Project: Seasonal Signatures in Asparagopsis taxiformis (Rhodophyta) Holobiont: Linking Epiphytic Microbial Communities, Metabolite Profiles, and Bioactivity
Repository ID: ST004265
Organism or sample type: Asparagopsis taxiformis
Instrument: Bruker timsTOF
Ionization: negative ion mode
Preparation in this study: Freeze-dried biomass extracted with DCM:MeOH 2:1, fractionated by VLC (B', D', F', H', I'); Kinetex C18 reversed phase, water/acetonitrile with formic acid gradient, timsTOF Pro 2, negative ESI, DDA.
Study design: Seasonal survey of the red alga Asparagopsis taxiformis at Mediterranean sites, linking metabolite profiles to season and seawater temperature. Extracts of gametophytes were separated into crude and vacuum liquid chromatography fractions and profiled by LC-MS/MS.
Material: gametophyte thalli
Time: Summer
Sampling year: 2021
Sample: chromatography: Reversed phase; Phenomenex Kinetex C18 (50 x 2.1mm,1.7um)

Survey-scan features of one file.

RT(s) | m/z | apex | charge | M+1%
30 | 444.7144 | 2.5e4 | - | -
30 | 224.9046 | 2.4e4 | - | -
30 | 512.6687 | 2.3e4 | - | -
30 | 464.7228 | 2.3e4 | - | -
30 | 504.6765 | 2.3e4 | - | -
30 | 462.7250 | 2.1e4 | - | -
30 | 464.6650 | 2.0e4 | - | -
30 | 179.0378 | 1.9e4 | - | -
30 | 430.6762 | 1.9e4 | - | -
30 | 460.6690 | 1.9e4 | - | -
30 | 348.7337 | 1.8e4 | - | -
30 | 346.7361 | 1.8e4 | - | -
30 | 174.9382 | 1.7e4 | - | -
30 | 154.9307 | 1.6e4 | - | -
30 | 196.8887 | 1.5e4 | - | -
30 | 200.8665 | 1.5e4 | - | -
30 | 198.8683 | 1.3e4 | - | -
30 | 190.8977 | 1.3e4 | - | -
30 | 192.8956 | 1.2e4 | - | -
30 | 202.8749 | 1.2e4 | - | -
30 | 364.7461 | 1.2e4 | - | -
30 | 366.7437 | 1.2e4 | - | -
30 | 220.9085 | 1.1e4 | - | -
30 | 298.8151 | 1.1e4 | - | -
30 | 340.8152 | 1.0e4 | - | -
30 | 202.8980 | 9.8e3 | - | -
30 | 156.9274 | 9.5e3 | - | -
30 | 204.8958 | 9.0e3 | - | -
30 | 300.8133 | 8.5e3 | - | -
30 | 164.9861 | 7.8e3 | - | -
30 | 350.7313 | 6.4e3 | - | -
30 | 338.8178 | 6.2e3 | - | -
30 | 175.0249 | 5.6e3 | - | -
30 | 318.7406 | 5.0e3 | - | -
30 | 140.9680 | 4.8e3 | - | -
30 | 145.0502 | 4.8e3 | - | -
30 | 176.9354 | 3.5e3 | - | -
30 | 149.0089 | 3.5e3 | - | -
32 | 340.7485 | 3.3e5 | 1 | 3
32 | 338.7505 | 1.1e5 | - | -
32 | 344.7448 | 1.1e5 | - | -
32 | 284.9565 | 9.5e4 | - | -
32 | 220.8291 | 8.9e4 | - | -
32 | 326.7516 | 7.1e4 | - | -
32 | 324.7538 | 7.0e4 | - | -
32 | 250.7532 | 5.6e4 | - | -
32 | 252.7511 | 5.5e4 | - | -
32 | 334.7255 | 5.5e4 | - | -
32 | 588.5813 | 4.8e4 | - | -
32 | 586.5830 | 4.8e4 | - | -
32 | 286.7393 | 4.5e4 | - | -
32 | 306.7430 | 4.4e4 | - | -
32 | 308.7409 | 4.2e4 | - | -
32 | 606.5919 | 4.0e4 | - | -
32 | 604.5936 | 3.9e4 | - | -
32 | 296.7986 | 2.6e4 | - | -
32 | 590.5791 | 2.4e4 | - | -
32 | 584.5849 | 2.4e4 | - | -
32 | 284.7413 | 2.3e4 | - | -
32 | 328.7495 | 2.3e4 | - | -
32 | 288.7374 | 2.3e4 | - | -
32 | 322.7555 | 2.2e4 | - | -
32 | 570.5717 | 2.1e4 | - | -
32 | 602.5956 | 2.0e4 | - | -
32 | 568.5734 | 2.0e4 | - | -
32 | 181.0535 | 2.0e4 | - | -
32 | 322.7380 | 1.9e4 | - | -
32 | 608.5894 | 1.9e4 | - | -
32 | 298.7970 | 1.9e4 | - | -
32 | 248.7553 | 1.8e4 | - | -
32 | 254.7491 | 1.8e4 | - | -
32 | 304.7447 | 1.4e4 | - | -
32 | 310.7391 | 1.4e4 | - | -
32 | 294.8011 | 1.3e4 | - | -
32 | 320.7390 | 1.1e4 | - | -
32 | 142.9169 | 9.2e3 | - | -
32 | 230.8307 | 5.5e3 | - | -
32 | 300.7931 | 5.5e3 | - | -
32 | 190.9835 | 4.3e3 | - | -
32 | 222.8906 | 4.2e3 | - | -
32 | 170.9931 | 3.8e3 | - | -
34 | 332.7274 | 5.6e4 | - | -
34 | 228.8327 | 1.1e4 | - | -
34 | 140.9188 | 9.6e3 | - | -
35 | 380.7135 | 5.9e5 | - | -
35 | 322.8081 | 7.4e3 | - | -
35 | 282.8654 | 5.3e3 | - | -
35 | 284.8635 | 5.2e3 | - | -
37 | 126.9047 | 1.0e6 | - | -
37 | 228.8129 | 7.8e3 | - | -
37 | 230.8109 | 7.1e3 | - | -
39 | 390.7501 | 2.4e4 | - | -
39 | 388.7522 | 1.3e4 | - | -
39 | 392.7483 | 1.1e4 | - | -
39 | 330.8517 | 8.9e3 | - | -
40 | 247.9789 | 6.6e3 | - | -
40 | 375.8912 | 3.6e3 | - | -
41 | 200.8377 | 3.7e3 | - | -
43 | 226.8311 | 9.6e3 | - | -
44 | 271.8437 | 7.5e3 | - | -
44 | 416.7819 | 5.0e3 | - | -
44 | 168.9463 | 4.7e3 | - | -
46 | 390.6604 | 7.9e3 | - | -
46 | 515.5669 | 4.3e3 | - | -
47 | 276.7990 | 1.1e5 | - | -
47 | 188.9052 | 1.4e4 | - | -
47 | 388.6624 | 8.4e3 | - | -
47 | 426.6928 | 4.6e3 | - | -
47 | 517.5644 | 3.9e3 | - | -
48 | 436.6483 | 3.4e4 | - | -
48 | 438.6489 | 1.7e4 | - | -
48 | 563.5528 | 1.3e4 | - | -
48 | 440.6445 | 5.9e3 | - | -
50 | 214.8935 | 1.9e4 | - | -
50 | 212.8957 | 1.5e4 | - | -
50 | 435.6514 | 4.6e3 | - | -
54 | 258.8432 | 6.3e4 | 1 | 5
54 | 256.8453 | 3.1e4 | 1 | 5
59 | 201.0253 | 4.7e3 | - | -
98 | 217.0028 | 8.6e3 | - | -
115 | 218.8305 | 5.6e3 | - | -
121 | 214.8347 | 4.8e3 | - | -
237 | 274.8206 | 3.9e4 | - | -
237 | 276.8183 | 2.1e4 | - | -
238 | 272.8226 | 1.9e4 | - | -
275 | 284.7727 | 4.0e3 | - | -
276 | 282.7752 | 4.7e3 | - | -
277 | 440.7277 | 5.8e3 | - | -
278 | 438.7296 | 5.2e3 | 1 | 36
284 | 143.1075 | 5.2e3 | - | -
288 | 242.1762 | 4.3e3 | - | -
292 | 209.1546 | 1.1e4 | - | -
293 | 253.1444 | 9.3e3 | 1 | 16
294 | 328.7225 | 3.1e4 | - | -
294 | 324.7270 | 8.1e3 | - | -
296 | 326.7249 | 2.6e4 | - | -
296 | 330.7204 | 1.7e4 | - | -
303 | 181.1344 | 1.0e5 | 1 | 11
305 | 182.8247 | 2.6e4 | - | -
309 | 374.8351 | 4.5e3 | - | -
310 | 184.8227 | 1.5e4 | - | -
310 | 140.9377 | 4.0e3 | - | -
311 | 138.9398 | 4.1e3 | - | -
312 | 180.8268 | 1.5e4 | - | -
316 | 228.8328 | 7.3e3 | - | -
317 | 239.0775 | 2.5e4 | 1 | 16
317 | 230.8306 | 4.0e3 | - | -
317 | 209.1548 | 4.0e3 | - | -
317 | 226.8346 | 3.8e3 | - | -
319 | 261.0595 | 3.9e3 | - | -
320 | 162.8408 | 7.1e4 | - | -
320 | 418.6775 | 3.7e3 | - | -
321 | 160.8428 | 1.4e5 | - | -
323 | 372.6723 | 1.8e5 | 1 | 3
323 | 370.6743 | 1.2e5 | 1 | 4
323 | 458.5878 | 5.0e4 | 1 | 7
323 | 502.5777 | 3.2e4 | 1 | 8
323 | 376.6683 | 2.8e4 | - | -
323 | 456.5897 | 2.7e4 | - | -
323 | 462.5835 | 2.5e4 | - | -
323 | 500.5797 | 2.0e4 | - | -
323 | 506.5737 | 1.6e4 | - | -
323 | 454.5919 | 5.6e3 | - | -
323 | 464.5812 | 4.4e3 | - | -
323 | 498.5820 | 4.1e3 | - | -
323 | 508.5720 | 3.5e3 | - | -
324 | 158.8449 | 6.9e4 | - | -
324 | 368.6764 | 3.0e4 | 1 | 5
324 | 426.6645 | 5.4e3 | - | -
324 | 424.6674 | 3.6e3 | - | -
326 | 418.1993 | 2.5e4 | 1 | 26
326 | 333.2103 | 1.0e4 | 1 | 16
328 | 157.1234 | 1.5e4 | - | -
330 | 293.1757 | 8.7e4 | 1 | 19
330 | 236.1052 | 3.5e4 | 1 | 14
330 | 221.1545 | 1.9e4 | - | -
330 | 315.1576 | 6.1e3 | - | -
330 | 220.1468 | 4.2e3 | - | -
334 | 309.1705 | 4.0e3 | - | -
335 | 277.1808 | 1.3e4 | 1 | 19
335 | 375.6736 | 4.3e3 | - | -
338 | 580.6483 | 6.0e3 | 1 | 53
338 | 244.8278 | 5.8e3 | - | -
339 | 582.6464 | 1.0e4 | 1 | 28
343 | 622.6002 | 5.3e3 | - | -
344 | 626.5960 | 4.6e4 | 1 | 31
344 | 624.5979 | 2.3e4 | 1 | 56
344 | 630.5921 | 2.3e4 | 1 | 15
344 | 623.6017 | 7.5e3 | - | -
344 | 195.1390 | 3.7e3 | - | -
346 | 456.7417 | 3.6e3 | - | -
347 | 452.7455 | 1.0e4 | 1 | 32
347 | 450.7479 | 3.9e3 | - | -
348 | 172.9431 | 3.1e4 | - | -
348 | 170.9450 | 3.0e4 | - | -
354 | 562.7012 | 4.4e3 | - | -
359 | 496.1099 | 3.5e4 | 1 | 26
359 | 578.0342 | 1.8e4 | 1 | 23
359 | 116.9284 | 4.7e3 | - | -
361 | 576.0363 | 9.2e3 | 1 | 27
